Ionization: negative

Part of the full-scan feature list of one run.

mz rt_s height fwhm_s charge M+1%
203.066 511 9.2e5 14 - -
247.048 511 6.9e5 19 - -
170.997 511 5.6e5 16 - -
465.110 511 4.0e5 12 - -
394.091 511 3.4e5 16 - -
192.987 511 3.2e5 14 - -
170.995 511 2.2e5 32 - -
144.029 511 2.2e5 27 - -
171.015 511 2.0e5 14 - -
185.055 511 2.0e5 14 - -
216.004 511 1.5e5 17 - -
220.177 511 1.5e5 34 - -
199.133 511 1.4e5 8 - -
159.001 511 1.2e5 10 - -
368.035 511 1.1e5 23 - -
144.110 511 8.6e4 17 - -
224.022 513 1.5e6 15 1 7
186.039 513 7.7e5 15 - -
396.035 513 4.0e5 14 - -
305.005 513 3.0e5 21 - -
361.044 513 2.7e5 15 - -
125.023 513 2.1e5 16 - -
409.053 513 1.9e5 46 - -
301.010 513 1.9e5 25 - -
260.023 513 1.7e5 16 - -
322.030 513 1.5e5 46 - -
228.999 513 1.3e5 40 - -
278.014 513 1.1e5 40 - -
231.050 513 1.0e5 15 - -
553.045 515 5.0e5 12 - -
211.000 515 4.2e5 31 - -
420.106 515 2.5e5 23 - -
132.055 515 2.0e5 23 - -
234.005 515 2.0e5 140 - -
469.123 515 1.7e5 10 - -
278.043 515 1.2e5 15 - -
174.050 517 6.9e5 16 - -
598.033 517 3.2e5 10 - -
182.011 517 2.2e5 17 - -
125.002 517 2.0e5 29 - -
299.258 517 1.9e5 42 - -
127.050 517 1.6e5 27 - -
345.009 517 1.6e5 14 - -
141.054 517 1.4e5 14 - -
329.287 517 1.2e5 47 - -
80.757 517 1.0e5 8 - -
647.061 519 1.8e6 12 1 20
187.023 519 7.6e5 25 - -
166.013 519 7.5e5 16 - -
495.098 519 4.9e5 17 2 71
122.023 519 4.6e5 23 - -
566.120 519 3.2e5 12 - -
112.039 519 2.7e5 47 - -
460.049 519 2.3e5 14 - -
282.557 519 2.0e5 8 - -
548.056 519 1.9e5 10 - -
991.202 519 1.5e5 14 - -
217.107 519 1.2e5 13 - -
750.054 520 1.5e6 12 1 19
260.088 520 3.2e5 33 - -
331.021 520 2.9e5 12 - -
124.993 520 1.8e5 75 - -
91.029 520 1.7e5 11 - -
160.998 520 1.3e5 12 - -
853.048 522 1.1e6 9 1 24
258.037 522 9.3e5 13 - -
111.018 522 8.3e5 592 - -
290.966 522 6.8e5 13 - -
465.999 522 5.8e5 15 - -
426.050 522 4.1e5 13 - -
117.013 522 3.7e5 8 - -
448.002 522 2.9e5 17 - -
599.157 522 2.9e5 11 - -
222.007 522 2.5e5 11 - -
158.923 522 2.1e5 15 - -
183.012 522 2.1e5 47 - -
155.106 522 1.6e5 45 - -
182.963 522 1.5e5 43 - -
261.028 522 1.4e5 35 - -
137.057 522 1.4e5 8 - -
106.506 522 1.4e5 11 - -
173.117 522 1.1e5 13 - -
257.113 524 6.4e5 15 - -
212.506 524 5.5e5 15 - -
117.022 524 4.2e5 13 - -
448.111 524 4.0e5 17 - -
205.034 524 3.3e5 19 - -
351.097 524 2.2e5 15 - -
253.049 524 2.0e5 13 - -
160.510 524 1.9e5 59 - -
117.024 524 1.9e5 13 - -
464.045 524 1.9e5 12 - -
702.150 524 1.9e5 8 - -
210.027 524 1.8e5 12 - -
183.003 524 1.5e5 13 - -
135.001 524 1.4e5 47 - -
123.055 524 1.2e5 21 - -
229.143 524 1.0e5 21 - -
83.012 524 9.7e4 21 - -
298.068 526 8.7e5 13 - -
273.037 526 8.3e5 15 - -
117.013 526 7.1e5 9 - -
133.013 526 3.6e5 15 - -
177.004 526 2.5e5 52 - -
149.987 526 2.1e5 55 - -
266.087 526 2.0e5 27 - -
753.240 526 1.8e5 17 - -
165.978 526 1.6e5 27 - -
90.970 526 1.5e5 39 - -
281.042 526 1.4e5 45 - -
321.046 526 1.4e5 15 - -
178.036 526 1.2e5 27 - -
343.032 526 1.1e5 13 - -
120.028 528 1.4e6 13 - -
99.007 528 1.0e6 15 - -
201.039 528 5.0e5 17 - -
529.119 528 4.8e5 11 - -
175.024 528 3.5e5 23 - -
416.142 528 2.8e5 11 - -
233.077 528 2.3e5 39 - -
180.017 528 1.9e5 109 - -
225.004 528 1.6e5 57 - -
99.018 528 1.6e5 51 - -
168.004 528 1.4e5 25 - -
204.015 528 1.3e5 14 - -
309.027 528 1.1e5 17 - -
106.040 530 9.5e5 31 - -
117.022 530 4.6e5 16 - -
422.122 530 3.6e5 12 - -
330.573 530 3.3e5 12 - -
567.038 530 2.8e5 11 - -
322.113 530 1.8e5 12 - -
237.123 530 1.7e5 69 - -
229.107 530 1.5e5 75 - -
128.011 530 1.4e5 15 - -
102.008 530 8.0e4 12 - -
163.023 532 1.2e6 19 - -
171.040 532 6.6e5 14 - -
189.050 532 3.5e5 12 - -
290.098 532 2.5e5 12 - -
437.175 532 2.1e5 14 - -
231.134 532 1.9e5 12 - -
140.015 532 1.7e5 12 - -
333.119 532 1.4e5 9 - -
266.021 532 1.2e5 22 - -
159.001 532 1.2e5 11 - -
294.082 534 1.3e6 14 1 26
281.030 534 8.9e5 10 - -
596.174 534 3.4e5 16 - -
243.026 534 3.2e5 16 - -
239.033 534 3.1e5 16 - -
446.572 534 2.7e5 16 - -
217.118 534 2.4e5 9 - -
662.154 534 2.4e5 14 - -
152.993 534 1.6e5 56 - -
392.112 534 1.3e5 26 - -
323.042 534 1.2e5 12 - -
293.134 535 1.8e6 18 1 18
274.140 535 4.9e5 14 - -
321.092 535 3.5e5 12 - -
450.117 535 2.8e5 14 - -
172.024 535 1.9e5 17 - -
112.002 535 1.7e5 125 - -
467.089 535 1.5e5 12 - -
894.150 535 1.4e5 10 - -
163.060 535 1.4e5 23 - -
382.549 535 9.7e4 12 - -
383.111 537 1.3e6 14 1 24
488.056 537 1.8e5 8 - -
165.006 537 1.2e5 20 - -
136.990 537 1.2e5 6 - -
135.029 537 1.2e5 39 - -
136.019 537 1.2e5 6 - -
170.959 537 1.1e5 18 - -
362.078 538 8.1e5 10 - -
231.026 538 5.6e5 14 - -
324.158 538 5.0e5 10 - -
399.044 538 4.9e5 16 - -
234.061 538 1.5e5 13 - -
203.102 538 1.4e5 12 - -
227.128 538 9.3e4 8 - -
103.002 540 1.6e6 5 - -
131.081 540 3.4e5 18 - -
443.053 540 2.5e5 10 - -
243.041 540 1.8e5 13 - -
213.017 540 1.7e5 67 - -
317.145 540 1.6e5 14 - -
630.115 540 1.5e5 8 - -
276.082 540 1.3e5 10 - -
190.034 540 1.3e5 16 - -
156.065 540 1.3e5 73 - -
270.026 540 1.2e5 28 - -
253.011 540 1.1e5 12 - -
302.063 542 1.2e6 17 1 16
355.087 542 8.6e5 16 1 17
222.056 542 7.6e5 13 - -
237.054 542 7.2e5 14 - -
207.014 542 4.3e5 18 - -
134.026 542 4.3e5 13 - -
227.020 542 3.4e5 228 - -
222.041 542 2.8e5 48 - -
233.029 542 2.4e5 14 - -
887.112 542 2.3e5 12 - -
200.020 542 1.8e5 52 - -
219.061 542 1.7e5 15 - -
141.054 542 1.0e5 14 - -
237.987 544 1.4e6 12 - -
445.015 544 7.2e5 10 - -
453.063 544 1.6e5 8 - -
125.023 544 1.3e5 12 - -
481.087 544 1.3e5 8 - -
82.028 544 1.2e5 18 - -
283.047 544 1.2e5 43 - -
291.011 544 1.1e5 10 - -
295.021 544 1.0e5 13 - -
173.117 544 9.7e4 19 - -
417.012 546 3.4e5 14 - -
391.111 546 3.0e5 16 - -
298.045 546 2.5e5 8 - -
151.039 546 2.4e5 124 - -
246.072 546 2.0e5 17 - -
96.963 546 1.6e5 12 - -
269.042 546 1.4e5 17 - -
183.065 546 1.0e5 23 - -
272.088 546 9.9e4 16 - -
488.072 548 4.2e5 10 - -
140.916 548 2.8e5 18 - -
178.939 548 2.4e5 14 - -
523.996 548 2.3e5 18 - -
400.040 548 2.3e5 8 - -
307.072 548 2.3e5 22 - -
96.993 548 2.0e5 16 - -
253.049 548 1.6e5 14 - -
309.027 548 1.6e5 8 - -
118.950 548 1.4e5 20 - -
96.958 548 1.4e5 12 - -
390.898 550 1.4e6 14 - -
420.020 550 1.3e6 12 - -
158.924 550 8.0e5 12 - -
167.000 550 6.7e5 14 - -
152.533 550 6.1e5 16 - -
308.056 550 5.7e5 22 - -
254.912 550 3.9e5 18 - -
314.904 550 3.5e5 14 - -
412.880 550 2.2e5 22 - -
294.926 550 2.1e5 10 - -
314.017 550 1.8e5 18 - -
159.101 550 1.6e5 124 - -
301.010 550 1.6e5 56 - -
163.013 550 1.6e5 18 - -
136.947 550 1.6e5 89 - -
322.030 550 1.5e5 18 - -
140.975 550 1.3e5 10 - -
147.001 550 1.1e5 18 - -
278.014 550 1.1e5 20 - -
303.026 550 1.0e5 36 - -
227.031 552 8.5e5 14 - -
96.971 552 7.1e5 16 - -
414.844 552 5.1e5 12 - -
305.005 552 4.6e5 48 - -
253.085 552 4.4e5 10 - -
512.820 552 4.4e5 12 - -
488.875 552 3.9e5 14 - -
334.878 552 3.7e5 14 - -
122.905 552 2.7e5 14 - -
150.000 552 2.4e5 42 - -
254.031 552 2.0e5 30 - -
96.942 552 1.9e5 16 - -
261.015 552 1.7e5 43 - -
96.974 552 1.6e5 32 - -
269.211 552 1.6e5 203 - -
325.008 552 1.4e5 12 - -
179.009 552 1.2e5 26 - -
173.008 554 1.0e6 14 - -
259.021 554 9.4e5 22 - -
96.965 554 8.0e5 20 - -
174.945 554 5.4e5 22 - -
216.927 554 5.3e5 18 - -
356.998 554 3.2e5 16 - -
171.030 554 2.4e5 114 - -
208.035 554 1.9e5 18 - -
610.796 554 1.6e5 14 - -
184.014 554 1.5e5 28 - -
543.027 556 3.1e5 10 - -
586.851 556 1.9e5 14 - -
122.031 556 1.8e5 152 - -
136.961 556 1.6e5 30 - -
186.112 556 1.1e5 30 - -
96.976 556 1.1e5 22 - -
133.007 558 1.6e6 10 - -
71.012 558 7.3e5 8 - -
405.126 558 5.1e5 16 - -
133.004 558 3.5e5 12 - -
133.053 558 3.3e5 18 - -
193.070 558 1.7e5 35 - -
105.018 560 8.8e5 48 - -
133.005 560 6.2e5 12 - -
132.971 560 4.6e5 16 - -
96.972 560 3.7e5 20 - -
182.995 560 3.1e5 18 - -
132.995 560 2.8e5 14 - -
213.148 560 2.4e5 162 - -
365.118 560 2.0e5 12 - -
93.033 560 1.8e5 106 - -
250.056 560 1.7e5 14 - -
227.128 560 1.1e5 8 - -
99.007 560 1.0e5 24 - -
309.156 560 9.8e4 12 - -
230.990 562 9.3e5 18 1 14
145.097 562 6.8e5 22 - -
205.034 562 5.6e5 16 - -
133.055 562 4.6e5 12 - -
118.012 562 4.1e5 16 - -
133.021 562 4.0e5 14 - -
133.029 562 3.4e5 14 - -
126.969 562 2.5e5 69 - -
217.118 562 2.4e5 22 - -
132.997 562 2.1e5 16 - -
132.990 562 1.9e5 10 - -
301.030 562 1.8e5 26 - -
238.036 562 1.6e5 32 - -
307.113 562 1.5e5 20 - -
338.065 562 1.3e5 32 - -
257.238 562 1.2e5 64 - -
274.024 564 1.6e6 12 1 22
686.155 564 3.2e5 12 - -
278.031 564 3.0e5 10 - -
347.046 564 2.4e5 16 - -
137.023 564 2.3e5 20 - -
404.058 564 1.9e5 10 - -
305.032 564 1.7e5 45 - -
318.037 564 1.6e5 47 - -
376.032 564 1.6e5 66 - -
323.042 564 1.5e5 98 - -
152.070 564 1.5e5 20 - -
180.065 564 1.3e5 42 - -
123.018 564 1.3e5 67 - -
343.032 564 1.2e5 38 - -
133.019 566 1.6e6 14 - -
629.132 566 9.2e5 14 1 22
174.508 566 5.5e5 80 - -
203.066 566 4.3e5 16 - -
133.024 566 2.6e5 12 - -
308.991 566 2.6e5 10 - -
133.031 566 2.4e5 14 - -
132.999 566 2.3e5 14 - -
91.029 566 1.8e5 18 - -
409.053 566 1.7e5 68 - -
216.999 566 1.1e5 62 - -
72.016 566 1.0e5 10 - -
107.049 566 9.9e4 26 - -
387.008 568 5.0e5 14 - -
272.043 568 2.9e5 16 - -
497.099 568 2.2e5 14 - -
199.133 568 1.6e5 52 - -
297.242 568 1.5e5 20 - -
299.042 568 1.2e5 18 - -
179.009 568 1.1e5 56 - -
214.061 568 8.8e4 30 - -
212.031 570 1.1e6 14 - -
203.102 570 1.8e5 14 - -
339.037 570 1.6e5 159 - -
97.028 570 1.5e5 215 - -
183.101 570 1.3e5 26 - -
249.015 570 1.1e5 55 - -
106.040 572 9.0e5 14 - -
378.096 572 4.2e5 12 - -
331.021 572 1.9e5 81 - -
281.042 572 1.7e5 40 - -
198.041 572 1.5e5 26 - -
89.036 572 1.3e5 24 - -
406.091 572 1.3e5 10 - -
263.031 572 1.2e5 60 - -
377.015 572 1.2e5 24 - -
125.023 572 1.0e5 20 - -
95.024 572 9.6e4 16 - -
149.008 574 1.0e6 14 - -
201.134 574 1.0e6 16 1 9
607.103 574 1.4e5 10 - -
110.034 574 1.1e5 41 - -
103.997 574 1.0e5 18 - -
202.071 574 8.7e4 14 - -
535.034 576 4.4e5 14 - -
204.988 576 2.6e5 68 - -
349.052 576 1.4e5 10 - -
243.999 576 1.2e5 66 - -
205.007 576 9.6e4 12 - -
239.128 576 7.9e4 20 - -
189.050 578 1.2e6 14 - -
289.114 578 7.5e5 14 - -
351.103 578 3.0e5 14 - -
264.054 578 2.1e5 11 - -
159.029 578 1.5e5 10 - -
216.004 578 1.2e5 79 - -
111.044 578 1.1e5 14 - -
207.013 580 1.3e6 24 - -
363.024 580 1.5e5 8 - -
243.123 580 1.4e5 155 - -
663.021 580 1.2e5 14 - -
130.040 580 1.0e5 20 - -
